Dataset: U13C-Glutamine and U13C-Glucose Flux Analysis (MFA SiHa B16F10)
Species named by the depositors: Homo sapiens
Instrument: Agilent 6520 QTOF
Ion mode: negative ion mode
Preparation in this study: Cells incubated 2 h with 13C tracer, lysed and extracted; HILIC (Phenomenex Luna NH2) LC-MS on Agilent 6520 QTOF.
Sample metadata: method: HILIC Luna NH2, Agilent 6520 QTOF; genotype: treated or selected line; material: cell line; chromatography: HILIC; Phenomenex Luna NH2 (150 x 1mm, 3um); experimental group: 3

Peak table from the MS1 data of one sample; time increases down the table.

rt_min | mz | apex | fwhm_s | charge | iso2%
7.18 | 808.512 | 2.8e3 | 25 | 1 | -
7.18 | 466.175 | 2.1e3 | 94 | - | -
7.18 | 438.171 | 1.7e3 | 33 | - | -
7.18 | 348.149 | 1.5e3 | 16 | - | -
7.18 | 206.080 | 1.2e3 | 5 | - | -
7.18 | 700.509 | 1.2e3 | 51 | - | -
7.18 | 729.530 | 1.2e3 | 36 | - | -
7.18 | 556.201 | 1.0e3 | 18 | - | -
7.18 | 378.098 | 1.0e3 | 21 | - | -
7.18 | 209.067 | 9.7e2 | 41 | - | -
7.20 | 982.999 | 2.0e3 | 150 | - | -
7.20 | 291.096 | 1.9e3 | 22 | - | -
7.20 | 606.558 | 1.5e3 | 39 | - | -
7.21 | 940.647 | 2.8e3 | 59 | - | -
7.21 | 602.544 | 2.4e3 | 36 | 1 | -
7.21 | 604.551 | 1.8e3 | 44 | - | -
7.21 | 295.997 | 9.8e2 | 22 | - | -
7.23 | 275.105 | 1.5e3 | 102 | - | -
7.23 | 238.024 | 1.2e3 | 23 | - | -
7.25 | 384.126 | 1.4e3 | 19 | - | -
7.25 | 236.091 | 1.0e3 | 18 | - | -
7.26 | 388.814 | 1.3e3 | 143 | - | -
7.26 | 578.500 | 1.1e3 | 11 | - | -
7.30 | 811.529 | 1.3e3 | 46 | - | -
7.30 | 294.103 | 1.2e3 | 37 | - | -
7.31 | 193.055 | 3.5e3 | 164 | - | -
7.31 | 143.070 | 1.1e3 | 26 | - | -
7.33 | 479.173 | 1.9e3 | 61 | - | -
7.33 | 399.096 | 1.6e3 | 33 | - | -
7.33 | 218.022 | 1.6e3 | 26 | - | -
7.33 | 601.228 | 1.2e3 | 32 | - | -
7.35 | 174.953 | 1.3e3 | 10 | - | -
7.35 | 317.120 | 1.3e3 | 16 | - | -
7.36 | 205.158 | 1.3e3 | 58 | - | -
7.36 | 823.588 | 1.2e3 | 56 | - | -
7.38 | 202.104 | 2.1e3 | 18 | - | -
7.38 | 155.944 | 1.0e3 | 14 | - | -
7.38 | 806.507 | 9.7e2 | 4 | - | -
7.40 | 276.059 | 1.2e3 | 8 | - | -
7.40 | 941.648 | 1.0e3 | 38 | 1 | -
7.41 | 208.069 | 1.8e3 | 73 | - | -
7.41 | 74.024 | 1.1e3 | 24 | - | -
7.41 | 530.116 | 1.0e3 | 28 | - | -
7.41 | 335.133 | 1.0e3 | 10 | - | -
7.43 | 212.077 | 1.3e3 | 60 | - | -
7.45 | 784.514 | 2.1e3 | 32 | 1 | -
7.45 | 619.432 | 1.2e3 | 21 | - | -
7.45 | 205.119 | 1.1e3 | 11 | - | -
7.45 | 584.166 | 1.0e3 | 24 | - | -
7.46 | 272.101 | 1.7e3 | 69 | - | -
7.46 | 286.099 | 1.5e3 | 99 | - | -
7.46 | 276.053 | 1.1e3 | 7 | - | -
7.48 | 343.036 | 2.1e3 | 45 | - | -
7.48 | 448.304 | 1.6e3 | 24 | 1 | -
7.50 | 174.102 | 3.1e3 | 20 | - | -
7.50 | 618.430 | 2.7e3 | 19 | - | -
7.50 | 810.525 | 2.1e3 | 42 | - | -
7.50 | 349.053 | 1.3e3 | 24 | - | -
7.50 | 115.076 | 1.0e3 | 11 | - | -
7.50 | 275.103 | 1.0e3 | 7 | - | -
7.50 | 617.445 | 1.0e3 | 15 | - | -
7.51 | 158.081 | 2.2e3 | 53 | - | -
7.51 | 177.038 | 1.9e3 | 18 | - | -
7.55 | 616.428 | 2.4e3 | 28 | - | -
7.55 | 173.096 | 2.1e3 | 23 | - | -
7.55 | 328.067 | 1.4e3 | 18 | - | -
7.55 | 352.854 | 1.0e3 | 32 | - | -
7.56 | 262.069 | 2.9e3 | 53 | - | -
7.58 | 182.070 | 3.2e3 | 58 | - | -
7.58 | 328.065 | 1.5e3 | 27 | - | -
7.58 | 543.012 | 1.5e3 | 10 | - | -
7.58 | 848.591 | 1.0e3 | 17 | - | -
7.60 | 359.117 | 1.6e3 | 54 | - | -
7.60 | 474.058 | 1.5e3 | 38 | 1 | -
7.60 | 163.999 | 1.3e3 | 67 | - | -
7.61 | 880.021 | 1.4e3 | 131 | - | -
7.63 | 275.105 | 1.1e3 | 8 | - | -
7.65 | 479.172 | 1.9e3 | 63 | - | -
7.66 | 791.546 | 1.0e3 | 68 | - | -
7.70 | 228.159 | 2.6e3 | 22 | - | -
7.70 | 121.029 | 2.2e3 | 26 | - | -
7.70 | 136.934 | 1.2e3 | 15 | - | -
7.73 | 763.528 | 1.3e3 | 11 | - | -
7.75 | 885.588 | 2.1e3 | 57 | - | -
7.75 | 280.027 | 1.0e3 | 15 | - | -
7.76 | 345.112 | 1.5e3 | 38 | - | -
7.76 | 631.137 | 1.2e3 | 34 | - | -
7.78 | 846.599 | 3.0e3 | 89 | - | -
7.78 | 220.062 | 1.1e3 | 40 | - | -
7.80 | 746.504 | 1.2e3 | 28 | - | -
7.81 | 166.017 | 2.0e3 | 15 | - | -
7.81 | 148.042 | 1.6e3 | 18 | - | -
7.81 | 386.816 | 1.2e3 | 47 | - | -
7.81 | 206.010 | 1.2e3 | 14 | - | -
7.81 | 191.056 | 1.1e3 | 28 | - | -
7.85 | 763.523 | 2.3e3 | 45 | - | -
7.86 | 275.105 | 1.0e3 | 23 | - | -
7.90 | 273.117 | 1.4e3 | 27 | - | -
7.91 | 147.063 | 2.0e3 | 28 | - | -
7.93 | 171.136 | 1.5e3 | 46 | - | -
7.93 | 965.657 | 1.2e3 | 54 | - | -
7.93 | 1008.600 | 1.1e3 | 32 | - | -
7.95 | 134.059 | 2.2e3 | 36 | - | -
7.95 | 910.603 | 2.2e3 | 54 | - | -
7.95 | 745.553 | 1.0e3 | 12 | - | -
7.96 | 130.084 | 2.5e3 | 61 | - | -
7.96 | 288.974 | 1.2e3 | 34 | - | -
8.00 | 793.042 | 2.0e3 | 43 | - | -
8.01 | 166.018 | 2.2e3 | 19 | - | -
8.01 | 272.098 | 1.6e3 | 35 | - | -
8.03 | 787.034 | 1.5e3 | 34 | 1 | -
8.03 | 321.106 | 1.1e3 | 20 | - | -
8.03 | 648.043 | 1.1e3 | 40 | - | -
8.03 | 199.170 | 1.0e3 | 12 | - | -
8.03 | 764.530 | 9.8e2 | 20 | - | -
8.05 | 250.023 | 2.9e3 | 32 | - | -
8.05 | 558.987 | 1.6e3 | 39 | - | -
8.06 | 523.029 | 3.1e3 | 39 | - | -
8.06 | 911.605 | 1.0e3 | 32 | 1 | -
8.08 | 875.097 | 2.7e3 | 21 | - | -
8.08 | 396.016 | 2.0e3 | 38 | - | -
8.10 | 626.061 | 3.1e3 | 27 | 1 | -
8.10 | 1001.105 | 1.2e3 | 21 | - | -
8.10 | 668.027 | 1.1e3 | 47 | - | -
8.10 | 877.093 | 1.1e3 | 20 | 1 | -
8.11 | 164.068 | 1.3e3 | 20 | - | -
8.11 | 1124.124 | 1.3e3 | 20 | 1 | 56
8.11 | 1023.090 | 1.1e3 | 21 | - | -
8.13 | 646.046 | 3.7e3 | 33 | 1 | -
8.13 | 1146.105 | 1.1e3 | 22 | - | -
8.13 | 1043.074 | 1.0e3 | 20 | - | -
8.15 | 272.999 | 3.6e3 | 56 | - | -
8.15 | 214.143 | 2.1e3 | 36 | - | -
8.15 | 196.027 | 1.5e3 | 18 | - | -
8.15 | 434.126 | 1.0e3 | 42 | - | -
8.16 | 876.090 | 3.7e3 | 22 | - | -
8.16 | 537.005 | 3.0e3 | 39 | - | -
8.16 | 999.110 | 2.5e3 | 19 | - | -
8.16 | 773.058 | 2.4e3 | 33 | - | -
8.16 | 1021.091 | 2.1e3 | 23 | 1 | -
8.16 | 772.064 | 1.7e3 | 26 | - | -
8.16 | 918.056 | 1.4e3 | 32 | 1 | 63
8.16 | 203.048 | 1.2e3 | 18 | - | -
8.18 | 79.957 | 2.9e3 | 41 | - | -
8.18 | 625.066 | 2.0e3 | 26 | - | -
8.20 | 144.064 | 1.0e3 | 12 | - | -
8.23 | 143.107 | 1.2e3 | 17 | - | -
8.23 | 140.033 | 1.0e3 | 4 | - | -
8.25 | 196.026 | 1.2e3 | 15 | - | -
8.26 | 841.541 | 1.2e3 | 34 | 1 | -
8.26 | 316.112 | 1.1e3 | 20 | - | -
8.26 | 539.003 | 1.0e3 | 31 | - | -
8.26 | 121.028 | 1.0e3 | 46 | - | -
8.28 | 133.049 | 1.6e3 | 22 | - | -
8.28 | 255.009 | 1.3e3 | 22 | - | -
8.28 | 284.265 | 1.0e3 | 26 | - | -
8.30 | 543.013 | 3.3e3 | 56 | 1 | -
8.30 | 833.602 | 2.1e3 | 31 | 1 | -
8.30 | 877.627 | 1.7e3 | 36 | 1 | -
8.30 | 330.120 | 9.9e2 | 18 | - | -
8.31 | 386.816 | 1.0e3 | 21 | - | -
8.33 | 868.568 | 1.1e3 | 26 | 1 | -
8.35 | 223.040 | 1.0e3 | 5 | - | -
8.36 | 259.091 | 2.5e3 | 12 | 1 | -
8.36 | 903.643 | 1.4e3 | 21 | 1 | -
8.36 | 281.019 | 1.2e3 | 17 | - | -
8.38 | 215.059 | 1.6e3 | 16 | - | -
8.38 | 433.973 | 1.2e3 | 59 | - | -
8.40 | 176.035 | 2.6e3 | 23 | - | -
8.40 | 867.560 | 2.0e3 | 33 | - | -
8.40 | 859.616 | 1.4e3 | 30 | 1 | -
8.40 | 880.022 | 1.3e3 | 77 | - | -
8.41 | 140.030 | 1.6e3 | 16 | - | -
8.41 | 564.994 | 1.2e3 | 27 | - | -
8.43 | 718.527 | 1.7e3 | 66 | - | -
8.46 | 141.014 | 1.7e3 | 31 | - | -
8.46 | 200.052 | 1.1e3 | 32 | - | -
8.48 | 259.096 | 1.8e3 | 14 | 1 | -
8.48 | 328.959 | 1.3e3 | 11 | - | -
8.48 | 388.821 | 1.1e3 | 19 | - | -
8.48 | 289.059 | 1.1e3 | 12 | - | -
8.50 | 572.479 | 1.8e3 | 52 | 1 | -
8.50 | 345.093 | 1.8e3 | 14 | - | -
8.53 | 248.043 | 1.2e3 | 7 | - | -
8.56 | 183.959 | 2.3e3 | 40 | - | -
8.56 | 328.962 | 1.1e3 | 8 | - | -
8.58 | 120.045 | 1.6e3 | 15 | - | -
8.58 | 680.566 | 1.0e3 | 17 | - | -
8.60 | 575.491 | 1.0e3 | 38 | - | -
8.63 | 391.287 | 1.2e3 | 25 | - | -
8.65 | 145.060 | 3.3e3 | 10 | - | -
8.65 | 812.542 | 3.2e3 | 80 | - | -
8.66 | 265.145 | 3.7e3 | 39 | - | -
8.66 | 187.105 | 1.1e3 | 32 | - | -
8.66 | 780.553 | 1.0e3 | 9 | - | -
8.68 | 204.064 | 1.7e3 | 24 | - | -
8.70 | 813.546 | 1.9e3 | 80 | - | -
8.70 | 304.057 | 1.6e3 | 11 | - | -
8.71 | 242.075 | 1.1e3 | 29 | - | -
8.73 | 174.085 | 2.8e3 | 19 | - | -
8.73 | 331.102 | 1.6e3 | 16 | - | -
8.73 | 778.566 | 1.1e3 | 20 | - | -
8.75 | 204.061 | 1.5e3 | 32 | - | -
8.75 | 824.562 | 1.3e3 | 22 | - | -
8.75 | 193.049 | 1.3e3 | 16 | - | -
8.75 | 701.535 | 1.0e3 | 8 | - | -
8.76 | 635.207 | 2.9e3 | 100 | - | -
8.76 | 682.583 | 2.4e3 | 78 | - | -
8.76 | 236.084 | 1.6e3 | 45 | - | -
8.76 | 304.060 | 1.3e3 | 21 | - | -
8.76 | 289.062 | 1.0e3 | 8 | - | -
8.78 | 776.556 | 1.7e3 | 55 | - | -
8.78 | 208.067 | 1.1e3 | 23 | - | -
8.80 | 766.536 | 3.4e3 | 73 | 1 | -
8.80 | 800.538 | 2.8e3 | 48 | - | -
8.80 | 417.075 | 1.2e3 | 13 | - | -
8.80 | 245.089 | 1.2e3 | 15 | - | -
8.81 | 285.096 | 2.0e3 | 45 | - | -
8.81 | 130.080 | 1.3e3 | 6 | - | -
8.81 | 520.110 | 1.0e3 | 28 | - | -
8.83 | 276.048 | 1.4e3 | 12 | - | -
8.85 | 258.916 | 1.5e3 | 40 | - | -
8.85 | 576.494 | 1.5e3 | 48 | - | -
8.85 | 231.129 | 1.0e3 | 33 | - | -
8.86 | 724.525 | 3.4e3 | 42 | 1 | -
8.86 | 801.541 | 1.6e3 | 37 | - | -
8.86 | 754.540 | 1.2e3 | 13 | - | -
8.86 | 465.161 | 1.1e3 | 4 | - | -
8.88 | 574.490 | 2.4e3 | 58 | - | -
8.88 | 798.553 | 1.1e3 | 52 | - | -
8.88 | 330.916 | 1.0e3 | 28 | - | -
8.90 | 445.212 | 1.4e3 | 27 | - | -
8.90 | 372.141 | 1.2e3 | 23 | - | -
8.91 | 234.076 | 3.3e3 | 31 | - | -
8.91 | 330.081 | 1.9e3 | 14 | - | -
8.91 | 178.004 | 1.7e3 | 50 | - | -
8.91 | 120.044 | 1.7e3 | 64 | - | -
8.91 | 636.209 | 1.5e3 | 37 | - | -
8.91 | 210.928 | 1.3e3 | 29 | - | -
8.91 | 292.069 | 1.3e3 | 59 | - | -
8.91 | 232.919 | 1.2e3 | 18 | - | -
8.91 | 391.117 | 1.1e3 | 32 | - | -
8.91 | 242.074 | 1.1e3 | 13 | - | -
8.91 | 501.095 | 1.0e3 | 36 | - | -
8.91 | 178.041 | 9.8e2 | 16 | - | -
8.93 | 402.131 | 1.1e3 | 12 | - | -
8.95 | 208.064 | 1.0e3 | 7 | - | -
8.96 | 339.031 | 3.3e3 | 48 | - | -
8.96 | 797.549 | 2.5e3 | 51 | - | -
8.96 | 178.007 | 2.2e3 | 10 | - | -
8.96 | 236.080 | 1.9e3 | 11 | - | -
8.96 | 637.206 | 1.7e3 | 70 | - | -
8.96 | 155.042 | 1.5e3 | 17 | - | -
8.98 | 768.550 | 2.2e3 | 143 | - | -
8.98 | 331.096 | 1.8e3 | 13 | - | -
8.98 | 372.135 | 1.0e3 | 11 | - | -
9.00 | 782.554 | 1.3e3 | 23 | - | -
9.01 | 684.588 | 1.8e3 | 77 | - | -
9.01 | 521.109 | 1.4e3 | 41 | - | -
9.03 | 751.545 | 1.8e3 | 91 | - | -
9.03 | 304.059 | 1.7e3 | 10 | - | -
9.03 | 390.124 | 1.0e3 | 5 | - | -
9.05 | 519.108 | 2.5e3 | 53 | - | -
9.05 | 391.113 | 1.3e3 | 8 | - | -
9.05 | 793.555 | 1.2e3 | 47 | - | -
9.06 | 778.557 | 1.4e3 | 58 | - | -
9.08 | 683.585 | 1.3e3 | 66 | - | -
9.08 | 305.068 | 1.0e3 | 20 | - | -
9.10 | 327.021 | 2.6e3 | 12 | - | -
9.10 | 341.029 | 1.6e3 | 44 | - | -
9.10 | 520.107 | 1.1e3 | 15 | - | -
9.11 | 445.207 | 1.3e3 | 5 | - | -
9.13 | 155.043 | 2.2e3 | 34 | - | -
9.13 | 782.562 | 1.4e3 | 10 | - | -
9.15 | 792.554 | 2.6e3 | 66 | - | -
9.15 | 827.558 | 1.0e3 | 37 | - | -
9.16 | 423.091 | 1.3e3 | 69 | - | -
9.18 | 263.050 | 2.2e3 | 41 | - | -
9.18 | 130.082 | 1.6e3 | 5 | - | -
9.20 | 417.071 | 1.3e3 | 121 | - | -
9.20 | 680.568 | 1.3e3 | 59 | - | -
9.20 | 193.052 | 1.3e3 | 13 | - | -
9.20 | 270.984 | 1.1e3 | 8 | - | -
9.20 | 848.527 | 1.1e3 | 16 | - | -
9.21 | 290.065 | 1.3e3 | 15 | - | -
9.23 | 256.096 | 1.6e3 | 38 | - | -
9.23 | 1041.040 | 1.1e3 | 65 | - | -
9.23 | 195.031 | 1.0e3 | 10 | - | -
9.25 | 252.084 | 2.3e3 | 16 | - | -
9.25 | 754.543 | 1.4e3 | 14 | - | -
9.25 | 372.135 | 1.3e3 | 9 | - | -
9.26 | 444.132 | 2.0e3 | 73 | - | -
9.26 | 332.083 | 1.8e3 | 42 | - | -
9.26 | 826.558 | 1.6e3 | 53 | - | -
9.26 | 317.088 | 1.3e3 | 20 | - | -
9.28 | 130.080 | 1.3e3 | 7 | - | -
9.28 | 391.119 | 1.3e3 | 13 | - | -
9.28 | 402.133 | 1.1e3 | 32 | - | -
9.28 | 373.118 | 1.1e3 | 27 | - | -
9.30 | 304.058 | 2.1e3 | 37 | - | -
9.30 | 717.523 | 1.6e3 | 16 | - | -
9.30 | 793.561 | 1.2e3 | 16 | - | -
9.31 | 132.009 | 3.1e3 | 36 | - | -
9.31 | 405.143 | 1.4e3 | 9 | - | -
9.31 | 283.089 | 1.1e3 | 9 | - | -
9.33 | 215.028 | 3.3e3 | 14 | - | -
9.33 | 330.080 | 2.2e3 | 42 | - | -
9.33 | 180.063 | 1.9e3 | 17 | - | -
9.33 | 316.067 | 1.7e3 | 21 | - | -
9.33 | 847.519 | 1.4e3 | 14 | - | -
9.33 | 250.043 | 1.2e3 | 25 | - | -
9.33 | 271.149 | 1.1e3 | 31 | - | -
9.35 | 271.154 | 1.2e3 | 26 | - | -
9.36 | 248.039 | 3.1e3 | 23 | - | -
9.36 | 300.035 | 2.9e3 | 14 | - | -
9.36 | 276.049 | 1.8e3 | 21 | - | -
9.36 | 317.089 | 1.5e3 | 9 | - | -
9.36 | 390.129 | 1.3e3 | 7 | - | -
9.36 | 465.158 | 1.0e3 | 21 | - | -
9.38 | 369.238 | 2.7e3 | 67 | 1 | -
9.38 | 391.125 | 1.4e3 | 10 | - | -
9.38 | 290.069 | 1.2e3 | 32 | - | -
9.40 | 288.064 | 2.4e3 | 57 | - | -
9.40 | 263.052 | 2.2e3 | 24 | - | -
9.40 | 332.083 | 1.7e3 | 7 | - | -
9.40 | 283.264 | 1.3e3 | 10 | - | -
9.41 | 389.120 | 3.0e3 | 62 | - | -
9.41 | 271.099 | 1.6e3 | 6 | - | -
9.41 | 766.524 | 9.9e2 | 26 | - | -
9.43 | 346.091 | 1.2e3 | 31 | - | -
9.43 | 515.151 | 1.0e3 | 14 | - | -
9.43 | 422.112 | 1.0e3 | 7 | - | -
9.45 | 208.931 | 3.5e3 | 62 | - | -
9.45 | 329.090 | 3.1e3 | 53 | - | -
9.45 | 331.101 | 2.6e3 | 49 | - | -
9.45 | 982.997 | 2.0e3 | 86 | 1 | -
9.45 | 636.210 | 1.5e3 | 36 | - | -
9.45 | 464.298 | 1.5e3 | 20 | - | -
9.45 | 130.075 | 1.3e3 | 7 | - | -
9.45 | 373.124 | 1.1e3 | 6 | - | -
9.46 | 846.524 | 2.2e3 | 20 | - | -
9.46 | 187.105 | 2.1e3 | 53 | - | -
9.46 | 810.553 | 1.4e3 | 43 | - | -
9.46 | 190.093 | 1.2e3 | 18 | - | -
9.46 | 797.554 | 1.2e3 | 24 | - | -
9.48 | 210.930 | 1.7e3 | 32 | - | -
9.48 | 372.135 | 1.4e3 | 18 | - | -
9.48 | 332.915 | 1.3e3 | 19 | - | -
9.48 | 232.922 | 1.2e3 | 19 | - | -
9.48 | 501.098 | 1.2e3 | 27 | - | -
9.48 | 703.536 | 1.1e3 | 76 | - | -
9.50 | 754.548 | 1.4e3 | 65 | 1 | 73
9.50 | 314.090 | 1.4e3 | 24 | - | -
9.50 | 176.009 | 1.2e3 | 9 | - | -
9.50 | 333.101 | 1.2e3 | 34 | - | -
9.50 | 356.991 | 1.1e3 | 17 | - | -
9.50 | 245.097 | 1.1e3 | 6 | - | -
9.51 | 750.543 | 3.4e3 | 102 | - | -
9.51 | 248.043 | 2.9e3 | 23 | - | -
9.51 | 347.086 | 2.6e3 | 56 | - | -
9.51 | 368.243 | 1.8e3 | 57 | - | -
9.51 | 303.076 | 1.2e3 | 22 | - | -
9.51 | 402.139 | 1.1e3 | 14 | - | -
9.51 | 968.004 | 1.0e3 | 41 | - | -
9.53 | 513.154 | 2.5e3 | 26 | 1 | -
9.53 | 312.906 | 2.1e3 | 18 | - | -
9.53 | 317.094 | 1.4e3 | 23 | - | -
9.53 | 257.923 | 1.4e3 | 24 | - | -
9.53 | 391.121 | 1.3e3 | 24 | - | -
9.53 | 769.552 | 1.3e3 | 55 | - | -
9.53 | 259.917 | 9.9e2 | 20 | - | -
9.53 | 314.903 | 9.8e2 | 25 | - | -
9.55 | 388.128 | 2.5e3 | 57 | - | -
9.55 | 519.119 | 1.6e3 | 7 | - | -
9.55 | 390.124 | 1.5e3 | 31 | - | -
9.55 | 313.095 | 1.2e3 | 12 | - | -
9.56 | 330.918 | 2.5e3 | 24 | - | -
9.56 | 198.952 | 1.2e3 | 22 | - | -
9.56 | 315.107 | 1.0e3 | 27 | - | -
9.56 | 127.049 | 1.0e3 | 33 | - | -
9.58 | 328.150 | 2.8e3 | 23 | - | -
9.58 | 173.090 | 1.3e3 | 26 | - | -
9.58 | 375.130 | 1.1e3 | 16 | - | -
9.60 | 782.562 | 1.9e3 | 41 | 1 | -
9.60 | 846.536 | 1.8e3 | 11 | 1 | -
9.60 | 286.936 | 1.1e3 | 5 | - | -
9.60 | 840.569 | 1.1e3 | 37 | - | -
9.60 | 306.069 | 1.1e3 | 36 | - | -
9.61 | 702.533 | 2.3e3 | 87 | - | -
9.61 | 269.978 | 1.5e3 | 21 | - | -
9.61 | 323.095 | 1.3e3 | 14 | - | -
9.63 | 217.114 | 3.6e3 | 15 | - | -
9.63 | 312.091 | 3.4e3 | 15 | - | -
9.63 | 347.090 | 2.0e3 | 18 | - | -
9.63 | 958.972 | 1.6e3 | 47 | - | -
9.63 | 258.144 | 1.4e3 | 22 | - | -
9.63 | 272.985 | 1.3e3 | 19 | - | -
9.63 | 146.055 | 1.2e3 | 6 | - | -
9.63 | 322.120 | 1.1e3 | 7 | - | -
9.63 | 758.494 | 1.0e3 | 19 | - | -
